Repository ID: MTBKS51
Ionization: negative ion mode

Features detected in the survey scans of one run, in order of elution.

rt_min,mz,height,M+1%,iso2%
16.79,806.616,5.1e1,-,-
16.79,1197.910,3.1e1,-,-
16.79,1102.821,3.7e1,-,-
16.79,982.789,3.3e1,-,-
16.79,1153.829,2.2e1,-,-
16.79,1071.789,2.0e1,-,-
16.80,1199.917,2.1e1,-,-
16.80,1013.802,1.9e1,-,-
16.80,714.186,1.0e1,-,-
16.81,1122.847,5.5e1,-,-
16.81,993.788,4.2e1,-,-
16.81,102.938,1.7e1,-,-
16.81,926.244,1.5e1,-,-
16.82,485.284,4.6e1,-,-
16.82,1011.809,2.7e1,-,-
16.82,325.187,2.4e1,-,-
16.82,1144.872,2.1e1,-,-
16.83,1101.837,5.7e1,-,-
16.83,1123.836,4.2e1,-,-
16.83,759.611,3.2e1,-,-
16.83,1212.914,2.9e1,-,-
16.83,1441.044,1.6e1,-,-
16.84,1102.855,5.0e1,-,-
16.84,871.652,3.4e1,-,-
16.84,563.441,3.1e1,36,-
16.84,1240.936,2.1e1,-,-
16.84,627.447,4.5e1,-,-
16.84,923.688,4.3e1,-,-
16.84,1195.884,2.8e1,-,-
16.84,885.678,2.3e1,-,-
16.84,136.897,1.2e1,-,-
16.85,999.812,5.1e1,-,-
16.85,845.619,4.3e1,-,-
16.85,1163.872,3.6e1,-,-
16.85,1093.870,2.7e1,-,-
16.86,711.496,5.3e1,-,-
16.86,1092.848,4.7e1,-,-
16.86,919.670,4.6e1,-,-
16.86,952.779,4.3e1,-,-
16.86,1143.863,3.2e1,-,-
16.86,875.678,3.1e1,-,-
16.86,1157.871,2.5e1,-,-
16.86,1156.821,2.4e1,-,-
16.86,1198.921,2.2e1,-,-
16.86,1015.774,1.9e1,-,-
16.86,1128.876,1.9e1,-,-
16.86,907.727,1.3e1,-,-
16.87,789.562,4.8e1,-,-
16.87,1211.896,4.7e1,-,-
16.87,672.500,4.6e1,-,-
16.87,993.798,4.6e1,-,-
16.87,383.196,3.7e1,-,-
16.87,1196.853,3.1e1,-,-
16.87,1352.004,2.7e1,-,-
16.87,691.511,2.7e1,-,-
16.87,1013.787,2.4e1,-,-
16.87,1113.848,2.4e1,-,-
16.87,1193.860,1.4e1,-,-
16.88,909.721,5.5e1,52,-
16.88,963.774,5.2e1,-,-
16.88,1131.839,4.9e1,-,-
16.88,997.800,4.9e1,-,-
16.88,1162.884,4.3e1,-,-
16.88,1012.807,3.0e1,-,-
16.88,713.191,2.2e1,-,-
16.88,1072.813,2.1e1,-,-
16.89,1103.854,4.6e1,-,-
16.89,1129.838,4.4e1,-,-
16.89,998.790,3.6e1,-,-
16.89,1099.814,3.5e1,-,-
16.89,641.444,3.4e1,-,-
16.89,1021.754,3.1e1,-,-
16.89,1050.777,2.9e1,-,-
16.89,804.580,2.4e1,-,-
16.89,1176.881,2.3e1,-,-
16.89,1227.908,1.8e1,-,-
16.90,806.631,5.7e1,-,-
16.90,1049.789,5.5e1,-,-
16.90,1137.858,4.5e1,-,-
16.90,1177.857,3.2e1,-,-
16.90,1005.787,2.2e1,-,-
16.90,293.178,4.4e1,-,-
16.90,1137.842,4.4e1,-,-
16.90,325.185,3.1e1,-,-
16.90,986.820,2.8e1,-,-
16.90,763.591,2.7e1,-,-
16.90,667.506,1.7e1,-,-
16.91,655.506,5.3e1,-,-
16.91,817.597,4.2e1,-,-
16.91,1296.936,3.4e1,-,-
16.91,1210.903,3.2e1,-,-
16.91,695.518,2.8e1,-,-
16.91,712.501,2.4e1,-,-
16.91,689.469,1.9e1,-,-
16.91,791.598,1.8e1,-,-
16.92,968.809,4.9e1,-,-
16.92,453.336,4.3e1,-,-
16.92,1117.832,4.1e1,-,-
16.92,803.569,3.3e1,-,-
16.92,933.678,3.0e1,-,-
16.92,930.673,2.9e1,-,-
16.92,1338.987,2.6e1,-,-
16.93,1136.864,5.1e1,-,-
16.93,807.611,3.3e1,-,-
16.93,700.512,3.1e1,-,-
16.94,910.752,3.1e1,-,-
16.95,1034.775,4.6e1,-,-
16.95,693.526,3.4e1,-,-
16.95,1267.920,3.2e1,-,-
16.95,1283.947,2.6e1,-,-
16.95,1253.920,2.6e1,-,-
16.95,1013.801,2.6e1,-,-
16.95,695.506,2.3e1,-,-
16.95,125.931,1.7e1,-,-
16.95,201.860,1.6e1,-,-
16.95,1196.895,3.2e1,-,-
16.95,1195.861,2.9e1,-,-
16.95,913.700,2.3e1,-,-
16.95,709.532,2.1e1,-,-
16.95,614.458,1.5e1,-,-
16.96,1211.906,4.6e1,-,-
16.96,1123.867,3.6e1,-,-
16.96,802.587,2.5e1,-,-
16.96,672.486,2.2e1,-,-
16.97,725.527,2.7e1,-,-
16.97,801.599,2.7e1,-,-
16.97,1114.842,1.5e1,-,-
16.97,1009.769,1.5e1,-,-
16.98,1103.851,5.7e1,-,-
16.98,1034.792,4.3e1,-,-
16.98,953.773,3.0e1,-,-
16.98,977.767,2.3e1,-,-
16.99,885.673,2.8e1,-,-
16.99,1075.792,1.9e1,-,-
17.00,1136.849,5.1e1,-,-
17.00,1143.847,3.6e1,-,-
17.00,1352.007,3.0e1,-,-
17.01,485.294,4.6e1,-,-
17.01,1065.777,4.2e1,-,-
17.01,1223.883,3.2e1,-,-
17.01,1087.841,2.1e1,-,-
17.02,1162.900,4.3e1,-,-
17.02,199.854,3.2e1,-,-
17.02,978.756,2.9e1,-,-
17.02,1297.925,2.7e1,-,-
17.02,1070.802,2.2e1,-,-
17.02,1180.856,1.9e1,-,-
17.03,725.516,5.4e1,-,-
17.03,1212.912,4.6e1,-,-
17.03,899.691,4.3e1,-,-
17.03,1267.931,3.9e1,-,-
17.03,931.675,3.4e1,-,-
17.03,599.389,3.2e1,-,-
17.03,713.521,2.8e1,-,-
17.03,1037.792,2.8e1,-,-
17.03,1353.968,2.4e1,-,-
17.03,1255.921,2.3e1,-,-
17.03,921.678,2.1e1,-,-
17.04,1011.795,4.9e1,-,-
17.04,964.797,4.8e1,-,-
17.04,1130.843,4.7e1,109,-
17.04,1127.848,3.5e1,-,-
17.04,1253.905,3.3e1,-,-
17.04,871.666,3.0e1,64,-
17.04,912.730,2.7e1,-,-
17.04,1156.800,2.7e1,-,-
17.04,830.623,2.4e1,-,-
17.04,1176.865,2.3e1,-,-
17.04,1237.889,2.3e1,-,-
17.05,1338.000,4.8e1,78,-
17.05,1145.859,4.7e1,-,-
17.05,1151.872,4.0e1,-,-
17.05,905.686,4.0e1,-,-
17.05,930.684,3.9e1,-,-
17.05,925.224,3.2e1,-,-
17.05,1440.040,2.4e1,-,-
17.05,1144.861,2.3e1,-,-
17.06,113.928,5.8e1,-,-
17.06,1161.872,5.2e1,110,-
17.06,1239.910,4.8e1,-,-
17.06,1013.785,4.6e1,-,-
17.06,1175.876,4.4e1,-,-
17.06,627.450,4.4e1,-,-
17.06,995.780,3.8e1,-,-
17.06,1064.784,3.7e1,-,-
17.06,1196.870,3.5e1,-,-
17.06,1268.953,3.4e1,76,-
17.06,1225.917,3.2e1,-,-
17.06,169.881,2.4e1,-,-
17.06,556.302,1.8e1,-,-
17.06,802.615,1.7e1,-,-
17.06,1249.838,1.2e1,-,-
17.06,832.588,4.7e1,-,-
17.06,910.732,4.5e1,-,-
17.06,1159.823,3.3e1,-,-
17.06,846.611,2.7e1,-,-
17.07,997.795,5.5e1,-,-
17.07,134.897,5.4e1,-,-
17.07,1209.871,4.8e1,-,-
17.07,1137.833,3.6e1,-,-
17.07,759.630,2.7e1,-,-
17.07,409.285,1.6e1,-,-
17.08,101.935,5.8e1,-,-
17.08,1195.879,4.2e1,-,-
17.08,1000.825,3.9e1,-,-
17.08,885.699,2.5e1,-,-
17.09,1034.771,4.2e1,-,-
17.09,655.504,4.1e1,-,-
17.09,1125.843,1.9e1,-,-
17.10,144.923,3.6e1,-,-
17.10,529.417,2.3e1,-,-
17.10,927.730,2.1e1,-,-
17.11,923.695,4.8e1,-,-
17.11,1143.848,4.5e1,-,-
17.11,1295.915,3.2e1,-,-
17.11,1177.820,2.7e1,-,-
17.12,1150.847,4.9e1,-,-
17.12,807.608,4.2e1,-,-
17.12,1035.773,3.3e1,-,-
17.12,1310.916,2.5e1,-,-
17.12,1075.792,2.0e1,-,-
17.12,1212.912,3.7e1,-,-
17.12,1171.850,3.5e1,-,-
17.12,565.257,2.8e1,-,-
17.12,1173.823,2.6e1,-,-
17.12,1175.853,2.4e1,-,-
17.12,1213.897,2.2e1,-,-
17.12,160.918,1.9e1,-,-
17.13,1117.856,5.0e1,-,-
17.13,1050.775,3.1e1,-,-
17.13,799.424,3.0e1,-,-
17.13,986.796,2.9e1,-,-
17.13,691.513,2.8e1,-,-
17.13,293.179,2.8e1,-,-
17.13,1160.860,2.5e1,-,-
17.14,701.520,5.4e1,-,-
17.14,1225.893,4.4e1,-,-
17.14,913.696,3.5e1,-,-
17.14,1116.844,3.2e1,-,-
17.14,1164.871,3.1e1,-,-
17.14,1139.848,3.0e1,-,-
17.14,874.691,2.8e1,-,-
17.15,815.600,5.4e1,-,-
17.15,1104.836,3.9e1,-,-
17.15,1066.758,3.3e1,-,-
17.15,395.264,3.0e1,-,-
17.15,1253.932,2.8e1,-,-
17.15,1007.729,2.6e1,-,-
17.16,199.854,3.8e1,-,-
17.16,1351.986,3.2e1,-,-
17.16,574.447,3.1e1,-,-
17.16,1099.827,2.8e1,-,-
17.16,1138.854,2.3e1,-,-
17.16,118.932,2.1e1,-,-
17.16,1003.782,1.8e1,-,-
17.17,993.771,5.5e1,-,-
17.17,1123.834,5.0e1,-,-
17.17,1146.846,3.6e1,-,-
17.17,482.345,3.6e1,-,-
17.17,1061.796,2.8e1,-,-
17.17,1198.909,2.6e1,-,-
17.17,890.677,2.3e1,-,-
17.17,627.448,4.9e1,-,-
17.17,1297.927,4.2e1,-,-
17.17,1210.903,4.2e1,-,-
17.17,904.673,3.6e1,-,-
17.17,881.674,2.7e1,-,-
17.18,994.799,4.7e1,76,-
17.18,1137.860,4.4e1,-,-
17.18,1338.998,3.4e1,-,-
17.18,1077.802,3.3e1,-,-
17.18,1127.886,3.1e1,-,-
17.18,1165.860,2.2e1,-,-
17.18,945.696,2.1e1,-,-
17.19,787.548,5.8e1,-,-
17.19,1209.881,5.3e1,-,-
17.19,1157.845,3.6e1,-,-
17.19,910.742,3.4e1,-,-
17.19,1151.860,3.3e1,-,-
17.19,1268.943,2.9e1,-,-
17.19,136.898,1.9e1,-,-
17.20,1000.808,4.6e1,-,-
17.20,1196.887,3.9e1,-,-
17.20,899.666,3.5e1,-,-
17.20,1353.025,2.9e1,-,-
17.20,1176.856,2.7e1,-,-
17.20,1172.855,1.9e1,-,-
17.20,987.808,1.9e1,-,-
17.21,1065.767,3.8e1,-,-
17.21,1141.853,3.6e1,-,-
17.22,557.403,5.8e1,-,-
17.22,978.770,1.9e1,-,-
17.23,845.616,3.3e1,-,-
17.23,900.687,2.7e1,-,-
17.23,705.479,2.5e1,-,-
17.23,1160.874,2.1e1,-,-
17.23,1366.001,1.9e1,-,-
17.23,1132.855,4.8e1,-,-
17.23,1130.862,3.8e1,-,-
17.23,1145.861,3.8e1,-,-
17.23,1223.859,3.4e1,-,-
17.23,910.727,3.3e1,-,-
17.23,1085.786,2.8e1,-,-
17.23,1025.760,2.8e1,-,-
17.23,1056.793,2.3e1,-,-
17.24,929.687,5.4e1,-,-
17.24,909.737,5.1e1,-,-
17.24,1141.823,4.3e1,-,-
17.24,1226.918,3.5e1,-,-
17.24,1352.995,2.8e1,107,-
17.24,102.937,1.6e1,-,-
17.24,668.486,1.6e1,-,-
17.25,964.790,5.2e1,-,-
17.25,1163.878,4.5e1,-,-
17.25,1239.892,3.2e1,-,-
17.25,1012.820,2.5e1,-,-
17.26,998.813,3.9e1,-,-
17.26,1064.793,3.9e1,-,-
17.26,889.660,2.9e1,-,-
17.26,1116.825,2.7e1,-,-
17.27,144.926,3.7e1,-,-
17.27,978.786,2.7e1,-,-
17.27,1310.936,2.2e1,-,-
17.28,903.679,5.5e1,-,-
17.28,1129.864,4.8e1,-,-
17.28,994.783,4.3e1,-,-
17.28,1127.822,3.4e1,-,-
17.28,1158.830,2.8e1,-,-
17.28,1080.779,2.4e1,-,-
17.28,125.926,2.4e1,-,-
17.28,1103.850,5.5e1,-,-
17.28,467.347,5.5e1,-,-
17.28,1226.873,4.2e1,-,-
17.28,1295.930,3.9e1,-,-
17.28,923.699,3.5e1,-,-
17.28,1070.785,3.0e1,-,-
17.28,114.937,2.8e1,-,-
17.28,1061.779,2.7e1,-,-
17.28,776.569,2.6e1,-,-
17.28,1087.804,2.4e1,-,-
17.29,1197.910,4.6e1,-,-
17.29,1118.862,4.5e1,-,-
17.29,711.516,3.9e1,-,-
17.29,1011.797,3.7e1,-,-
17.29,703.474,3.6e1,-,-
17.29,1219.796,2.3e1,-,-
17.29,726.550,2.2e1,-,-
17.29,118.929,1.4e1,-,-
17.30,182.990,1.8e1,-,-
17.30,1022.794,1.7e1,-,-
17.30,1170.834,1.7e1,-,-
17.30,1249.871,1.6e1,-,-
17.31,199.851,4.3e1,-,-
17.31,1153.845,2.4e1,-,-
17.31,114.935,1.8e1,-,-
17.31,160.918,1.2e1,-,-
17.32,725.543,5.4e1,-,-
17.32,1077.792,3.7e1,-,-
17.32,860.581,2.9e1,-,-
17.32,846.643,2.3e1,-,-
17.32,987.807,2.3e1,-,-
17.33,1195.856,4.0e1,-,-
17.33,1227.879,3.1e1,-,-
17.33,1175.858,2.7e1,-,-
17.33,945.697,2.1e1,-,-
17.33,201.862,1.9e1,-,-
17.34,485.285,5.4e1,-,-
17.34,1102.819,5.4e1,-,-
17.34,807.623,4.8e1,-,-
17.34,574.436,3.3e1,-,-
17.34,819.567,2.7e1,-,-
17.34,1225.893,5.2e1,-,-
17.34,1209.893,5.1e1,-,-
17.34,817.553,4.9e1,-,-
17.34,1141.844,4.4e1,-,-
17.34,1295.944,3.7e1,-,-
17.34,1065.758,3.6e1,-,-
17.34,438.349,2.3e1,-,-
17.34,325.189,2.3e1,-,-
17.34,1156.840,2.2e1,-,-
17.34,1366.006,1.9e1,-,-
17.34,486.280,1.5e1,-,-
17.35,480.337,4.4e1,-,-
17.35,910.727,4.1e1,-,-
17.35,627.451,3.6e1,-,-
17.35,994.811,3.4e1,-,-
17.35,136.894,3.2e1,-,-
17.35,681.501,2.4e1,-,-
17.36,1150.859,4.3e1,-,-
17.36,983.780,4.0e1,-,-
17.36,1050.794,3.7e1,-,-
17.36,395.259,2.6e1,-,-
17.36,926.215,2.3e1,-,-
17.36,1340.986,2.2e1,-,-
17.37,899.659,3.4e1,-,-
17.37,945.685,2.6e1,-,-
17.37,763.591,1.9e1,-,-
17.38,1143.838,4.1e1,-,-
17.38,1093.821,3.6e1,61,-
17.38,1007.759,3.2e1,-,-
